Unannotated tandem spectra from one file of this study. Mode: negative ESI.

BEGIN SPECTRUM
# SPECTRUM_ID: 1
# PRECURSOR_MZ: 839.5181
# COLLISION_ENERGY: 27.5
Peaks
[121.101, 6]
[125.097, 6]
[171.102, 6]
[185.118, 10]
[197.118, 2]
[211.134, 52]
[212.137, 4]
[253.093, 6]
[291.197, 100]
[292.200, 10]
[293.213, 12]
[309.208, 22]
[310.211, 2]
END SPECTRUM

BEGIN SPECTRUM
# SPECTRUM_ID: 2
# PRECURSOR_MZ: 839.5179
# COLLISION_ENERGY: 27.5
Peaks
[59.013, 5]
[71.013, 5]
[85.028, 6]
[89.023, 4]
[101.023, 6]
[161.045, 3]
[171.102, 14]
[195.139, 7]
[211.134, 14]
[223.134, 5]
[229.145, 11]
[235.083, 7]
[253.093, 35]
[275.202, 5]
[291.197, 5]
[293.213, 100]
[294.216, 9]
[309.208, 8]
[327.218, 77]
[328.222, 7]
[563.308, 7]
[603.428, 4]
END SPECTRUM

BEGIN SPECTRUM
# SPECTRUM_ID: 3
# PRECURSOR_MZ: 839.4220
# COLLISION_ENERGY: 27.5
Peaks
[61.987, 100]
[209.118, 11]
[227.129, 2]
[291.197, 8]
[307.192, 5]
[309.208, 13]
[325.203, 2]
[543.283, 2]
[735.394, 2]
[753.408, 4]
[839.422, 6]
END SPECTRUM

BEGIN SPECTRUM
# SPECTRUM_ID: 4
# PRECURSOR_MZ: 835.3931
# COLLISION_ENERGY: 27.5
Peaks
[59.013, 5]
[60.992, 7]
[61.987, 26]
[203.086, 25]
[205.102, 11]
[215.087, 5]
[217.102, 31]
[219.082, 5]
[233.097, 100]
[234.101, 9]
[247.077, 61]
[248.080, 5]
[249.093, 4]
[251.107, 4]
[253.093, 15]
[261.092, 65]
[262.096, 5]
[277.087, 70]
[278.091, 7]
[293.213, 30]
[305.082, 89]
[306.086, 8]
END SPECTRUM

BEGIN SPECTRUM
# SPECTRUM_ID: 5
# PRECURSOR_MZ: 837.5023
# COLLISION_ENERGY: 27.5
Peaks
[59.013, 5]
[61.987, 9]
[95.049, 2]
[97.029, 4]
[123.044, 3]
[123.081, 4]
[151.112, 4]
[165.128, 2]
[191.144, 4]
[209.118, 4]
[217.160, 2]
[233.098, 3]
[234.101, 3]
[245.191, 26]
[246.195, 3]
[277.088, 2]
[289.182, 100]
[290.185, 9]
[293.213, 3]
[305.083, 2]
[307.192, 38]
[308.195, 4]
END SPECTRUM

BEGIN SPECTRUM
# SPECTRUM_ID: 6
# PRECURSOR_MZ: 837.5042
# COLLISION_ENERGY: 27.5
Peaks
[59.013, 4]
[61.987, 19]
[97.028, 4]
[123.081, 3]
[151.112, 4]
[165.128, 3]
[191.144, 4]
[209.118, 4]
[217.160, 3]
[233.098, 4]
[234.101, 3]
[245.191, 25]
[247.077, 3]
[277.088, 4]
[278.091, 3]
[289.182, 100]
[290.185, 9]
[293.213, 3]
[305.082, 4]
[306.085, 3]
[307.192, 36]
[308.195, 4]
END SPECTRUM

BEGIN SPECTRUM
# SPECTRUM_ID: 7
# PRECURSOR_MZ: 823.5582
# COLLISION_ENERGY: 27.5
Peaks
[59.013, 6]
[61.987, 3]
[69.033, 2]
[71.013, 4]
[78.958, 2]
[81.033, 17]
[83.049, 40]
[93.033, 2]
[96.959, 27]
[100.076, 5]
[101.023, 2]
[173.045, 5]
[191.055, 3]
[199.182, 9]
[225.161, 9]
[243.172, 19]
[353.208, 6]
[451.329, 2]
[469.340, 12]
[579.376, 4]
[695.512, 5]
[823.557, 100]
END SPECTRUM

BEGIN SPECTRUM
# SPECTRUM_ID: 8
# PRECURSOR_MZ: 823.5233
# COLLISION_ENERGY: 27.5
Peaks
[59.013, 9]
[71.013, 10]
[85.028, 9]
[89.023, 7]
[101.023, 8]
[113.023, 5]
[171.102, 19]
[183.139, 7]
[211.134, 18]
[229.144, 10]
[235.082, 12]
[253.093, 38]
[277.218, 100]
[278.221, 9]
[291.197, 7]
[293.213, 11]
[295.229, 8]
[309.208, 23]
[311.224, 11]
[327.218, 98]
[328.222, 8]
[563.307, 6]
END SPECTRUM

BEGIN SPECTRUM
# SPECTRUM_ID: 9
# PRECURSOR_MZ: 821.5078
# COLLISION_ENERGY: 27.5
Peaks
[59.013, 5]
[61.987, 9]
[71.013, 5]
[89.023, 4]
[101.023, 5]
[111.081, 7]
[113.024, 3]
[169.123, 3]
[195.139, 7]
[197.118, 33]
[199.134, 2]
[211.134, 6]
[223.134, 5]
[235.083, 2]
[253.093, 33]
[263.202, 3]
[275.202, 5]
[291.197, 12]
[293.213, 100]
[294.216, 9]
[309.208, 55]
[310.211, 5]
END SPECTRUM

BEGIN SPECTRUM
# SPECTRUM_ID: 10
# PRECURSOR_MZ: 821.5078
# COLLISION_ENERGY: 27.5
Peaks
[59.013, 5]
[61.987, 17]
[71.013, 5]
[89.023, 4]
[97.029, 2]
[101.024, 5]
[111.081, 4]
[113.024, 2]
[161.045, 3]
[171.102, 4]
[195.139, 9]
[197.118, 19]
[211.134, 5]
[223.134, 6]
[253.093, 29]
[275.202, 7]
[291.197, 25]
[293.213, 100]
[294.216, 9]
[309.208, 61]
[310.211, 6]
[585.417, 3]
END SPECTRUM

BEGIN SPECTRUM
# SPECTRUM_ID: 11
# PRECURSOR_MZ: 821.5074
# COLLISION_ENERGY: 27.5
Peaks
[59.013, 6]
[61.987, 31]
[71.013, 5]
[89.023, 4]
[97.029, 4]
[101.024, 5]
[111.081, 5]
[113.023, 3]
[171.102, 5]
[195.139, 8]
[197.118, 17]
[211.134, 5]
[223.134, 5]
[253.093, 34]
[275.202, 5]
[291.197, 27]
[293.213, 100]
[294.216, 8]
[309.208, 83]
[310.211, 7]
[545.299, 3]
[585.417, 4]
END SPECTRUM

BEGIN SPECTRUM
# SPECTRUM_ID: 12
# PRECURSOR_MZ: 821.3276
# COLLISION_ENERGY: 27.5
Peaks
[59.013, 15]
[71.013, 14]
[96.959, 63]
[120.045, 68]
[122.060, 25]
[138.055, 12]
[150.055, 29]
[168.066, 30]
[266.070, 26]
[267.078, 13]
[295.110, 23]
[460.191, 14]
[609.237, 19]
[627.248, 37]
[641.263, 100]
[642.267, 21]
[659.273, 66]
[660.277, 14]
[701.284, 47]
[761.305, 24]
[789.299, 16]
[821.328, 21]
END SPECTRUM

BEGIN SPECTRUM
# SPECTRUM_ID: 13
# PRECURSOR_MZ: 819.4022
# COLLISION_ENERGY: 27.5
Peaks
[59.013, 100]
[61.987, 6]
[89.023, 2]
[101.024, 3]
[141.016, 60]
[279.234, 6]
[361.237, 4]
[397.136, 11]
[419.117, 2]
[437.130, 3]
[699.356, 3]
END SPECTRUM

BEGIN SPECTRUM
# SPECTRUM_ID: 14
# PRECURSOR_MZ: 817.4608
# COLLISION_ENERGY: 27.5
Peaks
[59.013, 4]
[61.987, 100]
[71.013, 54]
[75.008, 4]
[89.024, 2]
[109.065, 3]
[171.102, 48]
[172.106, 4]
[199.097, 5]
[201.113, 2]
[207.103, 6]
[225.114, 4]
[253.093, 5]
[277.218, 35]
[278.222, 3]
END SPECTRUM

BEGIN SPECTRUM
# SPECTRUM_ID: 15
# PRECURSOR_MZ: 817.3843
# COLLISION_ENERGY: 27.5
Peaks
[59.013, 100]
[61.987, 13]
[71.013, 3]
[89.023, 2]
[101.023, 2]
[141.016, 58]
[277.218, 7]
[359.221, 5]
[397.136, 10]
[419.119, 2]
[437.129, 4]
[697.343, 3]
END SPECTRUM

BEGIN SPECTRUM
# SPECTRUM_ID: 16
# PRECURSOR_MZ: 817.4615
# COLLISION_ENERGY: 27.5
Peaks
[59.013, 5]
[61.987, 100]
[71.013, 76]
[75.008, 14]
[78.958, 3]
[101.023, 2]
[109.065, 3]
[171.102, 62]
[172.106, 2]
[199.097, 8]
[201.113, 5]
[207.103, 10]
[209.117, 5]
[225.114, 5]
[235.083, 2]
[253.094, 7]
[277.218, 43]
[278.221, 3]
[407.192, 2]
[721.423, 2]
[726.439, 2]
END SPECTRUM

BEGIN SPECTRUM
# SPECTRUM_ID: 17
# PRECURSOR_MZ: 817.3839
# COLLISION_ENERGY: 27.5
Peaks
[59.013, 100]
[61.987, 30]
[71.013, 3]
[89.023, 2]
[141.016, 56]
[277.218, 5]
[359.221, 4]
[397.136, 11]
[437.130, 3]
[697.338, 3]
END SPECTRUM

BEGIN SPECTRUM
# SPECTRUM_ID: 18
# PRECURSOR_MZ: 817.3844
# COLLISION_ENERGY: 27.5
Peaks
[59.013, 100]
[61.987, 21]
[71.013, 3]
[96.992, 2]
[97.029, 2]
[101.024, 2]
[141.016, 56]
[277.218, 6]
[359.221, 5]
[397.136, 11]
[415.145, 3]
[419.119, 2]
[437.129, 4]
[697.340, 3]
END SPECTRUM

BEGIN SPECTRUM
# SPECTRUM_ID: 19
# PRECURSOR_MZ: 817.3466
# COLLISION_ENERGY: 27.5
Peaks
[59.013, 67]
[61.987, 31]
[134.037, 11]
[147.008, 9]
[149.060, 8]
[161.061, 9]
[163.039, 12]
[164.047, 16]
[165.019, 19]
[175.076, 9]
[179.035, 26]
[179.071, 32]
[186.068, 19]
[191.035, 14]
[201.092, 18]
[221.082, 18]
[337.145, 8]
[401.161, 11]
[415.178, 20]
[533.219, 28]
[593.241, 100]
[594.244, 18]
END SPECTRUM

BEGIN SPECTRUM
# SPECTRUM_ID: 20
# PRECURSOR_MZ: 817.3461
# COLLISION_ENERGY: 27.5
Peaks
[59.013, 100]
[61.987, 40]
[121.029, 18]
[134.037, 38]
[149.024, 51]
[149.060, 55]
[150.032, 15]
[160.052, 18]
[164.047, 22]
[175.040, 20]
[175.076, 43]
[179.071, 22]
[191.071, 22]
[201.055, 21]
[216.079, 20]
[223.098, 22]
[231.103, 26]
[371.150, 29]
[445.188, 53]
[533.219, 41]
[593.241, 75]
[817.349, 20]
END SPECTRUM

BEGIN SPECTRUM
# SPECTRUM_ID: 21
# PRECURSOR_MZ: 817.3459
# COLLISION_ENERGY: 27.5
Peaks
[59.013, 100]
[61.987, 28]
[149.024, 19]
[164.047, 35]
[165.019, 20]
[175.040, 27]
[179.035, 37]
[179.071, 64]
[190.063, 20]
[191.035, 12]
[201.055, 27]
[205.087, 46]
[216.079, 22]
[217.051, 18]
[221.082, 22]
[231.103, 30]
[415.178, 17]
[445.187, 39]
[563.230, 21]
[593.241, 40]
[623.251, 53]
[817.350, 19]
END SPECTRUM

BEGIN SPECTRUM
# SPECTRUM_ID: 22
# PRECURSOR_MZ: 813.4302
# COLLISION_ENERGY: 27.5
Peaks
[59.013, 16]
[61.987, 17]
[71.013, 12]
[97.029, 12]
[99.008, 13]
[125.096, 7]
[163.112, 11]
[171.102, 10]
[181.123, 18]
[197.118, 23]
[207.103, 55]
[209.118, 9]
[223.098, 8]
[225.113, 100]
[243.124, 14]
[253.093, 11]
[291.197, 25]
[293.213, 16]
[309.208, 67]
[461.204, 26]
[753.408, 58]
[754.408, 13]
END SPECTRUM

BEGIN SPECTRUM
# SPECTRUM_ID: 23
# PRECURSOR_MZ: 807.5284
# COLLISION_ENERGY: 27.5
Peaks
[59.013, 6]
[71.013, 7]
[89.023, 5]
[101.023, 6]
[113.023, 2]
[161.045, 2]
[171.102, 16]
[195.139, 20]
[223.134, 4]
[253.093, 25]
[255.233, 12]
[275.202, 4]
[277.218, 13]
[293.213, 65]
[294.216, 6]
[295.228, 100]
[296.232, 10]
[397.136, 6]
[571.438, 3]
END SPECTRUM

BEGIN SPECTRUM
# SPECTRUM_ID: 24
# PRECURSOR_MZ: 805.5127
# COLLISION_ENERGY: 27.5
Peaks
[59.013, 3]
[71.013, 2]
[101.023, 2]
[195.139, 7]
[223.134, 5]
[253.093, 18]
[275.202, 5]
[293.213, 100]
[294.216, 9]
END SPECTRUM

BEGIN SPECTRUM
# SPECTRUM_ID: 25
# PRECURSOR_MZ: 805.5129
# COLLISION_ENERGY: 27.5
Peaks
[61.987, 8]
[80.964, 10]
[121.101, 7]
[125.097, 5]
[185.118, 9]
[197.118, 3]
[225.007, 2]
[277.219, 6]
[291.197, 100]
[292.201, 9]
END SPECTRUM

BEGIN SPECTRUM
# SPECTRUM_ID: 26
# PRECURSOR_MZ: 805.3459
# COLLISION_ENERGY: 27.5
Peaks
[61.987, 11]
[88.987, 18]
[147.045, 16]
[164.047, 19]
[165.019, 18]
[175.040, 100]
[176.046, 12]
[177.055, 9]
[179.035, 30]
[179.071, 41]
[190.063, 85]
[191.035, 8]
[191.070, 11]
[205.087, 90]
[209.118, 11]
[221.082, 10]
[369.135, 10]
[401.161, 21]
[403.177, 22]
[581.240, 96]
[582.245, 18]
[805.345, 23]
END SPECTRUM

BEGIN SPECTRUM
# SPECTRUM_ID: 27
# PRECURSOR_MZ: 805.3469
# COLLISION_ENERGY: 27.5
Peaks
[121.029, 10]
[147.045, 17]
[149.024, 21]
[160.052, 16]
[164.047, 37]
[165.019, 21]
[175.040, 89]
[175.076, 19]
[176.047, 26]
[177.055, 17]
[179.035, 37]
[179.071, 80]
[190.063, 63]
[191.071, 28]
[205.087, 86]
[223.098, 11]
[369.135, 47]
[401.161, 30]
[403.177, 11]
[521.219, 12]
[581.240, 100]
[582.243, 19]
END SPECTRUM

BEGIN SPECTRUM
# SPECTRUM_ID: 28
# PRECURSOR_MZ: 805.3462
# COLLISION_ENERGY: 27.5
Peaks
[121.029, 5]
[147.045, 16]
[149.024, 9]
[164.047, 21]
[165.019, 10]
[175.040, 100]
[176.047, 17]
[177.055, 8]
[179.035, 24]
[179.071, 41]
[190.063, 73]
[191.071, 18]
[205.087, 81]
[206.090, 5]
[221.082, 7]
[223.098, 6]
[369.135, 18]
[401.161, 22]
[403.177, 12]
[581.240, 43]
[582.244, 7]
[805.345, 11]
END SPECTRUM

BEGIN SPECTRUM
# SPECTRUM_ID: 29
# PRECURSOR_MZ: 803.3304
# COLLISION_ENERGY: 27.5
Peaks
[134.037, 100]
[135.039, 4]
[149.060, 52]
[159.044, 5]
[160.052, 16]
[175.040, 9]
[175.076, 17]
[177.019, 10]
[179.035, 8]
[192.042, 13]
[203.035, 22]
[205.087, 4]
[207.066, 19]
[209.118, 4]
[218.058, 30]
[223.098, 4]
[233.082, 83]
[234.085, 5]
[385.131, 6]
[411.146, 31]
[429.156, 4]
[635.250, 6]
END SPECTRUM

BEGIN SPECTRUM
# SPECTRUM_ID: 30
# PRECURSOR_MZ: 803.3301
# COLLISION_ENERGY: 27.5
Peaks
[121.029, 4]
[149.024, 3]
[163.040, 6]
[164.047, 6]
[175.076, 2]
[179.035, 6]
[179.071, 12]
[191.035, 52]
[192.041, 5]
[205.051, 3]
[205.087, 3]
[206.058, 49]
[207.065, 5]
[221.082, 100]
[222.085, 6]
[369.097, 3]
[383.151, 6]
[399.146, 26]
[400.150, 3]
[401.161, 15]
[579.226, 3]
[623.250, 4]
END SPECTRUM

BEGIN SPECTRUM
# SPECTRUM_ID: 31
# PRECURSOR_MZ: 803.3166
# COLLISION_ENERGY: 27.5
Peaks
[59.013, 9]
[61.987, 13]
[122.060, 37]
[134.060, 18]
[152.071, 52]
[213.103, 20]
[239.119, 15]
[241.135, 7]
[285.125, 40]
[327.136, 7]
[340.146, 11]
[358.157, 14]
[384.135, 8]
[400.167, 12]
[565.246, 24]
[591.225, 10]
[609.236, 68]
[610.239, 12]
[641.263, 100]
[642.266, 19]
[683.273, 42]
[684.276, 9]
END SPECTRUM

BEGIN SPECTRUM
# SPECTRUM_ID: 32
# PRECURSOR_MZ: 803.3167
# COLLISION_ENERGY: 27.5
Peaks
[59.013, 9]
[96.959, 7]
[122.060, 33]
[134.060, 16]
[152.071, 48]
[213.103, 18]
[239.119, 14]
[241.135, 8]
[267.114, 8]
[285.125, 41]
[340.146, 10]
[358.157, 15]
[384.134, 8]
[400.167, 13]
[565.247, 25]
[591.225, 11]
[609.237, 72]
[610.239, 13]
[641.263, 100]
[642.266, 22]
[683.273, 39]
[684.277, 8]
END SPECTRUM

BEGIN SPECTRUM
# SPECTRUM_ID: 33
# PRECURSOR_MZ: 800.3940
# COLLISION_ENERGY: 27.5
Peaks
[61.987, 100]
END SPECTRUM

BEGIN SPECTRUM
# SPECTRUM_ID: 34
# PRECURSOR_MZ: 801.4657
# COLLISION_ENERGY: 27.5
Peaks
[59.013, 6]
[61.987, 86]
[71.013, 7]
[78.958, 3]
[80.964, 5]
[83.049, 4]
[89.023, 3]
[101.023, 5]
[163.113, 3]
[171.102, 5]
[201.113, 44]
[209.118, 100]
[210.121, 6]
[227.129, 13]
[235.082, 5]
[253.093, 16]
[277.218, 100]
[278.221, 12]
[289.182, 12]
[293.213, 8]
[445.208, 5]
[513.308, 4]
END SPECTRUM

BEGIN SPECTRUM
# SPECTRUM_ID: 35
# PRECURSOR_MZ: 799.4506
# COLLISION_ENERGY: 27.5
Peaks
[59.013, 10]
[61.987, 51]
[71.013, 14]
[78.958, 50]
[80.964, 34]
[94.980, 9]
[96.969, 12]
[152.996, 10]
[171.102, 34]
[201.113, 62]
[207.103, 30]
[209.118, 31]
[225.008, 14]
[225.113, 43]
[241.012, 26]
[253.093, 11]
[255.234, 27]
[277.218, 100]
[278.221, 11]
[461.206, 9]
[721.420, 20]
[781.404, 13]
END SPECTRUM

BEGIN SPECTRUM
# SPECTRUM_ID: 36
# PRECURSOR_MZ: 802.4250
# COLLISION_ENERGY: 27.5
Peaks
[61.987, 100]
END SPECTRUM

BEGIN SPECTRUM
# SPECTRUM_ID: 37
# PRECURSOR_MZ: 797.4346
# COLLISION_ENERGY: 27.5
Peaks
[59.013, 13]
[61.987, 5]
[71.013, 6]
[97.029, 8]
[99.008, 12]
[125.097, 4]
[163.112, 8]
[181.123, 17]
[195.138, 5]
[207.103, 48]
[223.134, 5]
[225.113, 100]
[226.117, 6]
[243.124, 16]
[253.093, 5]
[275.202, 5]
[293.213, 69]
[294.216, 5]
[461.204, 48]
[462.210, 7]
[737.413, 44]
[738.417, 12]
END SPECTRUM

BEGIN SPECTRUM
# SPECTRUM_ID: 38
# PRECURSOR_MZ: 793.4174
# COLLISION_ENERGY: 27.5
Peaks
[59.013, 20]
[71.013, 36]
[89.023, 5]
[109.065, 7]
[163.112, 5]
[171.102, 52]
[181.123, 5]
[199.098, 35]
[199.134, 7]
[201.113, 58]
[207.103, 32]
[225.113, 35]
[243.124, 6]
[253.094, 21]
[277.218, 100]
[278.221, 9]
[435.189, 12]
[461.204, 12]
[695.403, 13]
[721.420, 17]
[739.430, 14]
[757.437, 24]
END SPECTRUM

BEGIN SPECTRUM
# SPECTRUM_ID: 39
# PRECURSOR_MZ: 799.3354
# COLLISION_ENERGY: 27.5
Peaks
[59.013, 16]
[69.033, 4]
[108.021, 6]
[109.029, 9]
[121.029, 3]
[123.045, 4]
[136.016, 100]
[137.022, 5]
[151.039, 59]
[267.067, 10]
[281.083, 3]
[282.090, 12]
[297.114, 36]
[298.117, 3]
[299.130, 3]
[311.130, 3]
[533.219, 4]
[535.235, 11]
[563.228, 3]
[565.245, 6]
[739.312, 7]
[799.334, 19]
END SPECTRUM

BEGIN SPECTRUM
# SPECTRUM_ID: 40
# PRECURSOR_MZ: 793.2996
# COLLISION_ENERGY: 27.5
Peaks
[73.028, 13]
[75.008, 3]
[99.008, 4]
[99.925, 10]
[116.928, 100]
[117.019, 27]
[117.928, 5]
END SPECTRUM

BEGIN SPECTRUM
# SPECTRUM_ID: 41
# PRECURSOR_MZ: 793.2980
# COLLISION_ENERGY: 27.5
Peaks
[73.028, 7]
[99.008, 2]
[99.925, 9]
[116.928, 100]
[117.019, 13]
[117.928, 6]
END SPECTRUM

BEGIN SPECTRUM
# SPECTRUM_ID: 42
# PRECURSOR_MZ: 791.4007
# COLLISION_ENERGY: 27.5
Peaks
[71.013, 21]
[111.044, 15]
[125.096, 9]
[171.102, 34]
[179.107, 8]
[197.118, 8]
[199.098, 31]
[205.087, 17]
[213.113, 11]
[223.098, 63]
[224.101, 8]
[253.093, 17]
[277.218, 100]
[435.186, 18]
[441.175, 10]
[459.187, 14]
[695.406, 30]
[696.406, 8]
[719.404, 45]
[720.410, 10]
[737.413, 48]
[738.414, 10]
END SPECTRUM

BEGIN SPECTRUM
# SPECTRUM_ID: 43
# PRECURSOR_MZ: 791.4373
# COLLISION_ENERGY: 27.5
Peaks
[61.987, 28]
[78.958, 24]
[95.097, 13]
[96.944, 14]
[152.996, 15]
[195.139, 17]
[199.031, 12]
[209.119, 100]
[227.129, 14]
[235.095, 43]
[253.094, 29]
[277.219, 68]
[279.197, 44]
[293.212, 36]
[422.909, 17]
[471.183, 15]
[669.971, 14]
[709.381, 14]
[791.431, 35]
END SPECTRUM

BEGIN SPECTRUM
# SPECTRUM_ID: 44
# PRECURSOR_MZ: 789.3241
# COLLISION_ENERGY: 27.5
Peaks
[78.958, 3]
[79.956, 3]
[96.959, 100]
END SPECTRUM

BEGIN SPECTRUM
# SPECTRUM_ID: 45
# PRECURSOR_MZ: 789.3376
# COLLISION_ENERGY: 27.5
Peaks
[59.013, 6]
[71.013, 8]
[96.959, 41]
[108.081, 4]
[122.061, 9]
[136.076, 100]
[137.079, 4]
[171.102, 4]
[279.114, 7]
[339.136, 8]
[386.194, 4]
[432.194, 7]
[440.161, 5]
[488.220, 15]
[504.214, 9]
[551.265, 4]
[595.257, 15]
[609.273, 68]
[610.277, 13]
[627.284, 43]
[628.288, 10]
[669.295, 15]
END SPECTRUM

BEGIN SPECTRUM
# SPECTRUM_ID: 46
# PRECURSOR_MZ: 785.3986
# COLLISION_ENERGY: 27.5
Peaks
[59.013, 9]
[61.987, 18]
[69.033, 7]
[71.013, 12]
[71.049, 4]
[89.024, 5]
[96.959, 8]
[101.023, 5]
[109.065, 9]
[161.097, 5]
[171.102, 4]
[179.107, 8]
[197.118, 88]
[198.121, 4]
[209.118, 5]
[211.134, 8]
[223.098, 4]
[241.108, 5]
[253.094, 5]
[325.201, 5]
[343.214, 5]
[785.399, 100]
END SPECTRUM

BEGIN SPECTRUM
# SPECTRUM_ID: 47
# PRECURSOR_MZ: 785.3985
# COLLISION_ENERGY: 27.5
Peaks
[59.013, 6]
[61.987, 4]
[69.033, 5]
[71.013, 8]
[89.023, 3]
[101.023, 4]
[125.096, 4]
[127.076, 3]
[151.112, 3]
[161.097, 4]
[171.102, 4]
[179.107, 6]
[185.118, 5]
[197.118, 69]
[198.122, 4]
[209.118, 19]
[241.108, 4]
[253.093, 3]
[289.182, 3]
[307.192, 9]
[767.388, 5]
[785.398, 100]
END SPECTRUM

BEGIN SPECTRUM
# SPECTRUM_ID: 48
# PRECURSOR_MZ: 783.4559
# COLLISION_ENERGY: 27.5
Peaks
[59.013, 5]
[61.987, 4]
[71.013, 7]
[78.985, 3]
[79.956, 7]
[80.964, 38]
[83.049, 4]
[94.980, 9]
[101.023, 4]
[134.975, 3]
[148.991, 3]
[152.986, 3]
[163.112, 3]
[164.986, 7]
[209.118, 100]
[210.121, 5]
[225.007, 15]
[227.129, 12]
[235.082, 3]
[253.093, 7]
[277.218, 71]
[278.221, 7]
END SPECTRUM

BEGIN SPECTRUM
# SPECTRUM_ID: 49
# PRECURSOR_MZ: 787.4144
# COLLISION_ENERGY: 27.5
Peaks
[59.013, 13]
[61.987, 16]
[71.013, 15]
[96.959, 24]
[99.008, 22]
[101.023, 8]
[125.096, 12]
[163.113, 15]
[171.102, 27]
[181.123, 21]
[197.118, 15]
[199.134, 11]
[207.103, 30]
[209.118, 26]
[225.113, 53]
[243.124, 25]
[253.093, 7]
[307.193, 15]
[325.202, 10]
[479.215, 8]
[769.401, 17]
[787.414, 100]
END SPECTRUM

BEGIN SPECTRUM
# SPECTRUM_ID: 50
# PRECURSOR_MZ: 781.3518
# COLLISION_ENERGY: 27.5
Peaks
[60.992, 16]
[61.987, 7]
[88.003, 2]
[88.987, 100]
[89.023, 7]
END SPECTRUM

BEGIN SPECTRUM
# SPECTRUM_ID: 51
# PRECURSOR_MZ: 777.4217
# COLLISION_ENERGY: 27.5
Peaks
[59.013, 4]
[61.987, 7]
[78.958, 7]
[113.024, 4]
[171.103, 5]
[201.113, 48]
[202.118, 4]
[209.118, 78]
[210.121, 6]
[211.135, 4]
[227.129, 19]
[235.082, 11]
[253.094, 15]
[277.218, 100]
[278.221, 13]
[293.212, 4]
[437.200, 8]
[445.208, 12]
[461.329, 5]
[513.307, 11]
[697.419, 8]
[777.423, 37]
END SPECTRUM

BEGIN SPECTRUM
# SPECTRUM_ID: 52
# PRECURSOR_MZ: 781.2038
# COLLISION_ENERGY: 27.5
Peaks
[78.958, 38]
[96.969, 100]
[439.087, 37]
[440.090, 4]
END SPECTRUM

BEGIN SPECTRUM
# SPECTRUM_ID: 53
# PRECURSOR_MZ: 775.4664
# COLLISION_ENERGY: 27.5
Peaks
[78.958, 4]
[79.956, 2]
[96.959, 100]
END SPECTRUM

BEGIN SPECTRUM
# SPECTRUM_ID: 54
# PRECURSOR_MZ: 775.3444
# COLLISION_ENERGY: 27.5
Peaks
[78.958, 4]
[79.956, 3]
[96.959, 100]
END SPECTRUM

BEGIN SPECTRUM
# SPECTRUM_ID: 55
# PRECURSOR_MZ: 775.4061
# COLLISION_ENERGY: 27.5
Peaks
[59.013, 7]
[61.987, 10]
[73.028, 6]
[78.958, 7]
[109.065, 10]
[171.103, 18]
[199.097, 29]
[201.113, 14]
[207.102, 50]
[225.113, 56]
[253.094, 16]
[277.218, 100]
[278.220, 9]
[435.186, 11]
[443.192, 14]
[461.203, 19]
[695.402, 56]
[696.408, 14]
[721.417, 62]
[722.422, 15]
[739.430, 6]
[775.401, 25]
END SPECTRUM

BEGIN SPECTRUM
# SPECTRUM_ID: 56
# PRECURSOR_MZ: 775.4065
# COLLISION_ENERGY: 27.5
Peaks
[61.987, 17]
[71.013, 11]
[78.958, 9]
[96.959, 5]
[163.112, 6]
[171.103, 31]
[171.116, 6]
[199.098, 9]
[201.113, 21]
[207.103, 18]
[225.113, 57]
[235.083, 12]
[253.093, 14]
[255.233, 9]
[277.218, 100]
[278.220, 9]
[443.190, 9]
[461.206, 17]
[695.405, 17]
[721.416, 37]
[722.423, 9]
[775.408, 12]
END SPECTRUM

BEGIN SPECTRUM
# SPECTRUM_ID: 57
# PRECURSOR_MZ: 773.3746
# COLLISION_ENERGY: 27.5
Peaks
[59.013, 24]
[61.987, 38]
[71.013, 10]
[78.958, 7]
[85.029, 6]
[93.034, 5]
[96.959, 15]
[101.023, 7]
[136.052, 6]
[137.060, 4]
[151.076, 22]
[173.045, 7]
[175.039, 4]
[209.118, 100]
[210.122, 8]
[227.129, 24]
[253.094, 7]
[445.208, 12]
[591.340, 7]
[669.385, 14]
[711.402, 9]
[773.372, 42]
END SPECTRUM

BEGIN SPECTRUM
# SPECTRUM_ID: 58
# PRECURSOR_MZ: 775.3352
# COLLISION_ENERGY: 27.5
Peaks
[147.045, 15]
[149.024, 9]
[164.047, 20]
[165.019, 11]
[175.040, 100]
[176.047, 17]
[177.055, 8]
[179.035, 23]
[179.071, 45]
[190.063, 77]
[191.035, 5]
[191.071, 20]
[205.087, 91]
[221.082, 7]
[369.135, 20]
[371.151, 8]
[373.166, 10]
[401.161, 20]
[403.176, 8]
[581.240, 50]
[582.244, 9]
[775.335, 21]
END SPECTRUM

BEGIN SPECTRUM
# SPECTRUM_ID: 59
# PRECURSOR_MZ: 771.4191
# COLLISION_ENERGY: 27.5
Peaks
[59.013, 5]
[61.987, 6]
[71.013, 5]
[83.049, 6]
[101.023, 4]
[153.092, 7]
[163.112, 5]
[165.128, 3]
[171.102, 15]
[197.118, 5]
[209.118, 100]
[210.122, 5]
[227.129, 13]
[235.083, 4]
[253.093, 10]
[289.181, 6]
[307.192, 28]
[308.196, 3]
[325.203, 18]
[543.282, 6]
[735.397, 3]
[753.409, 5]
END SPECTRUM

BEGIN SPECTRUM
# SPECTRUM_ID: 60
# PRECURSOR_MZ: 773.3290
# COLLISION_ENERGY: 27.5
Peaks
[78.958, 4]
[79.956, 3]
[96.959, 100]
END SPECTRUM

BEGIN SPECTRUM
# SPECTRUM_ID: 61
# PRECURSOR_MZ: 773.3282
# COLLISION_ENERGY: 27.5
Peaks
[78.958, 3]
[79.956, 3]
[96.959, 100]
END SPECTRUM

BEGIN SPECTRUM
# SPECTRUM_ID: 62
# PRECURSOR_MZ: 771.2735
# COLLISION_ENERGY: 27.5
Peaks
[59.013, 100]
[71.013, 10]
[73.028, 4]
[85.028, 4]
[89.023, 3]
[99.008, 2]
[101.023, 8]
[113.024, 4]
[149.045, 2]
[161.045, 4]
[269.104, 12]
[311.114, 9]
[415.162, 3]
END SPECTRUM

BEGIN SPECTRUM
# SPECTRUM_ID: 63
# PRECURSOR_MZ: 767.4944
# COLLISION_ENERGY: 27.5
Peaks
[60.992, 15]
[88.003, 3]
[88.987, 100]
[89.023, 5]
END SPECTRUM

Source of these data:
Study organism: Musa balbisiana
Mass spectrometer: Q Exactive
Study: Reference metabolome of Musa balbisiana, several tissues, redundant spectra removed
